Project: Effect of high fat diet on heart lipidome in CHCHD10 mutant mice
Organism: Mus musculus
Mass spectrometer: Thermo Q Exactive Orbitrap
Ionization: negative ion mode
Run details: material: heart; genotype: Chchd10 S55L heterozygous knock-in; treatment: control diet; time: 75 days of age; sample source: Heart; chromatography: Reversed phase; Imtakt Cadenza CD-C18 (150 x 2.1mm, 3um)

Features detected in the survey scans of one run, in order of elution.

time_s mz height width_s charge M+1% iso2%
390 1009.6392 6.4e4 5 - - -
390 677.3647 5.7e4 5 - - -
390 653.2504 5.5e4 5 - - -
390 1065.9944 5.3e4 21 - - -
391 447.0920 4.4e5 7 1 28 17
391 576.2714 2.4e5 9 1 44 -
391 970.6765 1.6e5 7 - - -
391 626.2655 1.5e5 7 1 56 -
391 329.0468 1.5e5 7 - - -
391 1054.6076 1.3e5 6 1 51 -
391 638.3043 1.2e5 7 - - -
391 963.6330 1.2e5 7 - - -
391 999.6422 1.1e5 8 - - -
391 1071.5975 1.1e5 5 - - -
391 619.2217 1.0e5 7 - - -
391 1472.9633 1.0e5 5 - - -
391 506.2886 7.7e4 5 - - -
391 1166.9888 7.5e4 14 - - -
391 584.3573 5.7e4 7 - - -
392 957.5944 6.2e5 7 1 60 20
392 563.2716 5.9e5 8 1 30 -
392 592.3620 4.9e5 10 1 35 -
392 614.2686 3.2e5 13 1 47 -
392 979.5766 2.4e5 7 1 74 -
392 608.2520 1.9e5 12 - - -
392 562.2543 1.7e5 13 - - -
392 536.2531 1.6e5 10 - - -
392 598.2528 1.4e5 10 - - -
392 676.2392 1.2e5 7 - - -
392 682.2555 1.2e5 5 - - -
392 483.3253 8.2e4 7 - - -
392 562.2721 7.9e4 6 - - -
392 265.1476 7.8e4 25 - - -
392 695.9955 7.4e4 14 - - -
392 579.2455 6.8e4 12 - - -
392 439.2730 6.3e4 5 - - -
392 568.2634 5.9e4 3 - - -
393 1085.6644 2.4e5 8 1 94 -
393 504.3091 1.1e5 9 - - -
393 578.2205 9.2e4 15 - - -
395 1107.6469 4.6e5 6 1 54 16
395 1078.6159 3.0e5 6 1 56 -
395 1168.5905 9.7e4 8 - - -
395 281.2480 9.3e4 10 - - -
395 957.6342 6.6e4 5 - - -
396 1100.6027 4.8e5 7 1 50 18
396 699.2438 1.8e5 9 - - -
396 464.3140 1.4e5 8 1 23 -
396 694.2434 1.2e5 8 - - -
396 248.9214 9.9e4 9 - - -
396 1237.5998 9.4e4 7 1 67 -
396 688.2089 9.4e4 8 - - -
396 766.2266 8.8e4 9 - - -
396 1120.6678 8.8e4 6 - - -
396 598.9318 8.3e4 5 - - -
396 395.2564 8.2e4 8 - - -
396 1185.5800 6.4e4 6 1 48 -
396 1253.5658 5.7e4 5 - - -
397 1221.6290 4.3e5 7 1 62 17
397 729.2785 3.5e5 9 1 39 -
397 231.9315 3.4e5 22 - - -
397 698.2392 1.9e5 8 - - -
397 683.2811 1.9e5 16 - - -
397 592.3250 1.5e5 9 1 42 -
397 1289.6144 1.3e5 5 1 61 -
397 701.2453 1.0e5 7 1 46 -
397 697.2884 9.4e4 7 - - -
397 1306.6034 9.3e4 6 - - -
397 769.2335 7.6e4 6 - - -
397 1175.6329 7.3e4 8 - - -
397 1094.6520 6.6e4 6 1 101 -
397 660.3111 6.6e4 6 - - -
397 514.3063 6.5e4 7 - - -
397 700.2722 5.3e4 5 - - -
397 576.3074 5.3e4 6 - - -
397 419.2565 5.2e4 6 - - -
398 735.2953 6.5e5 8 1 32 8
398 719.2789 2.5e5 9 1 35 -
398 657.2792 2.4e5 9 - - -
398 751.2683 1.8e5 9 - - -
398 797.2654 1.5e5 9 1 36 -
398 767.2331 9.1e4 8 - - -
398 511.3045 8.3e4 6 - - -
398 787.2674 8.0e4 8 - - -
398 659.2755 7.8e4 8 - - -
398 865.2536 6.2e4 12 - - -
398 834.2128 5.5e4 11 - - -
399 752.2858 1.5e5 11 1 27 -
399 803.2825 1.5e5 11 1 37 -
399 725.2664 1.1e5 7 - - -
399 819.2554 9.9e4 8 - - -
399 1124.6272 8.6e4 9 1 59 -
399 568.3251 7.1e4 6 - - -
399 1146.6048 7.0e4 5 - - -
399 1169.5960 5.8e4 7 - - -
399 697.3567 5.5e4 7 - - -
399 835.2218 5.4e4 7 - - -
400 681.2967 2.5e5 7 1 37 -
400 595.3191 1.4e5 9 1 31 -
400 459.2943 8.2e4 14 1 28 -
